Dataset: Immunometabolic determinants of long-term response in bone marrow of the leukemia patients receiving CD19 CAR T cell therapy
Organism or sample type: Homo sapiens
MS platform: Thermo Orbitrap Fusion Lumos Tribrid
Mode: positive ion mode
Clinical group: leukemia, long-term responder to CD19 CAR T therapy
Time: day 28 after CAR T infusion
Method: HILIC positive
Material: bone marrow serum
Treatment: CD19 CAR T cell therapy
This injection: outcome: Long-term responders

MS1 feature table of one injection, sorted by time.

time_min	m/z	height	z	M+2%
5.38	479.296	2.7e5	-	-
5.38	240.232	1.9e5	-	-
5.39	126.136	5.2e5	-	-
5.39	440.277	4.1e5	-	-
5.39	336.192	2.0e5	-	-
5.40	552.402	5.7e5	-	-
5.40	328.248	4.2e5	-	-
5.40	596.371	4.2e5	-	-
5.40	343.295	3.2e5	-	-
5.40	598.387	3.2e5	-	-
5.40	313.274	2.7e5	-	-
5.40	196.181	2.6e5	-	-
5.40	172.087	2.2e5	-	-
5.41	279.170	2.8e5	-	-
5.41	300.201	2.5e5	-	-
5.42	550.386	1.5e6	1	-
5.42	98.984	1.0e6	-	-
5.42	125.000	9.2e5	-	-
5.42	572.369	8.2e5	-	-
5.42	386.290	4.8e5	-	-
5.42	338.232	2.2e5	-	-
5.43	538.386	5.6e5	-	-
5.43	566.321	5.0e5	-	-
5.43	502.325	3.1e5	-	-
5.43	87.092	2.4e5	-	-
5.44	548.370	1.7e6	1	-
5.44	453.175	2.5e5	-	-
5.45	302.233	3.5e5	-	-
5.46	580.408	1.7e6	-	-
5.48	210.160	5.0e5	-	-
5.49	534.296	9.2e5	-	-
5.49	124.335	7.7e5	-	-
5.50	312.217	1.3e6	-	-
5.50	219.057	7.1e5	-	-
5.51	516.305	5.0e5	-	-
5.51	504.306	4.5e5	-	-
5.51	302.233	2.8e5	-	-
5.51	220.133	2.8e5	-	-
5.52	175.087	2.9e5	-	-
5.52	414.322	2.3e5	-	-
